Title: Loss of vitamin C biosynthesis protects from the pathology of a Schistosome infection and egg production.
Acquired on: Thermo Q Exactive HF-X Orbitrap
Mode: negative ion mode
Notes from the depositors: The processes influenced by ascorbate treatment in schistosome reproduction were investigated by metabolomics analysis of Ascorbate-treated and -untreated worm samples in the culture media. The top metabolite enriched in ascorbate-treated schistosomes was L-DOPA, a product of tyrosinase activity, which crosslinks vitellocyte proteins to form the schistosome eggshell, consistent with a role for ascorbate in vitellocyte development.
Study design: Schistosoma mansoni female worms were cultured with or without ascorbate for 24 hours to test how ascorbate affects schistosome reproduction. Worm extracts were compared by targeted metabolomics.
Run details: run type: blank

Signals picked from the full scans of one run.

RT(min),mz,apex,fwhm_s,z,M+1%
1.11,283.264,4.5e8,9,1,19
1.11,339.200,8.9e7,8,-,-
1.11,311.169,8.6e7,7,1,17
1.11,281.249,2.4e7,8,1,20
1.11,135.945,2.1e7,5,1,4
1.11,279.233,6.0e6,7,1,26
1.11,332.174,5.8e6,10,2,42
1.11,325.166,3.7e6,10,2,40
1.11,298.156,3.5e6,7,-,-
1.11,259.112,2.6e6,5,-,-
1.11,327.233,2.5e6,8,1,27
1.11,76.970,1.9e6,12,-,-
1.11,341.207,1.7e6,7,-,-
1.11,337.184,1.6e6,6,-,-
1.13,255.233,8.5e8,8,1,17
1.13,298.943,4.3e7,7,-,-
1.13,223.028,2.6e7,7,1,5
1.13,265.148,2.6e7,7,-,-
1.13,205.160,2.1e7,11,1,13
1.13,326.188,2.0e7,7,-,-
1.13,94.981,1.7e7,6,-,-
1.13,241.217,9.7e6,8,-,-
1.13,211.134,8.1e6,11,1,12
1.13,236.096,7.0e6,6,1,8
1.13,269.249,6.7e6,8,1,21
1.13,297.244,6.1e6,9,1,22
1.13,224.028,4.6e6,7,-,-
1.13,253.218,4.4e6,8,1,23
1.13,341.196,3.8e6,8,1,17
1.13,195.139,3.4e6,7,1,15
1.13,249.153,3.2e6,6,-,-
1.13,240.059,3.2e6,7,-,-
1.13,447.134,2.7e6,7,-,-
1.13,239.202,2.3e6,9,-,-
1.13,277.145,1.8e6,7,-,-
1.13,473.282,1.7e6,7,-,-
1.15,227.202,2.4e7,9,1,14
1.15,351.221,4.8e6,11,-,-
1.15,225.186,1.6e6,9,-,-
1.17,236.105,2.6e7,7,1,13
1.17,135.945,1.6e7,9,1,6
1.17,221.155,1.1e7,9,1,12
1.17,220.147,9.3e6,7,1,14
1.17,269.212,7.1e6,9,1,16
1.17,299.259,3.9e6,9,1,24
1.17,207.139,2.5e6,10,-,-
1.17,309.171,2.0e6,10,1,20
1.17,295.228,1.7e6,9,-,-
1.18,293.176,5.8e7,8,1,19
1.18,199.170,2.9e7,7,1,11
1.18,165.041,2.1e7,3,1,5
1.18,225.062,5.6e6,9,-,-
1.18,213.186,4.9e6,9,1,19
1.18,255.155,3.6e6,8,1,19
1.18,197.155,3.2e6,8,1,16
1.18,299.027,3.0e6,10,-,-
1.18,367.065,1.9e6,7,-,-
1.18,166.040,1.9e6,9,-,-
1.18,379.133,1.9e6,7,-,-
1.18,283.173,1.8e6,10,-,-
1.20,155.002,8.3e6,14,-,-
1.20,255.306,2.2e6,11,-,-
1.20,482.294,1.9e6,7,-,-
1.20,121.031,1.6e6,12,-,-
1.22,185.155,5.6e6,7,1,9
1.22,271.228,5.6e6,7,1,20
1.22,183.139,1.8e6,7,-,-
1.24,165.041,2.4e7,6,-,-
1.24,171.139,1.8e7,6,1,9
1.24,253.145,1.7e7,5,1,12
1.24,135.945,1.6e7,6,-,-
1.24,209.155,1.3e7,5,1,8
1.24,149.009,4.6e6,8,-,-
1.24,249.032,3.0e6,5,-,-
1.24,379.252,2.5e6,11,1,20
1.24,187.134,1.9e6,6,-,-
1.24,315.254,1.8e6,8,-,-
1.24,201.023,1.7e6,10,-,-
1.24,219.103,1.7e6,9,-,-
1.26,94.981,2.0e7,10,-,-
1.26,173.118,5.3e6,6,-,-
1.26,135.971,4.3e6,14,-,-
1.26,213.150,2.7e6,7,-,-
1.26,169.123,2.0e6,6,-,-
1.26,96.970,1.8e6,5,-,-
1.28,157.123,5.4e7,6,1,7
1.28,155.108,9.2e6,5,-,-
1.28,187.007,5.3e6,5,-,-
1.28,262.096,4.6e6,5,-,-
1.28,221.082,3.5e6,5,-,-
1.28,199.134,2.1e6,6,-,-
1.28,169.087,1.8e6,6,-,-
1.30,192.049,3.9e8,3,1,10
1.30,333.092,2.4e8,3,1,17
1.30,289.102,9.3e7,3,1,14
1.30,248.080,8.6e7,3,2,25
1.30,255.088,1.2e7,5,2,22
1.30,241.072,1.1e7,5,-,-
1.30,143.108,1.0e7,5,-,-
1.30,117.034,1.0e7,3,-,-
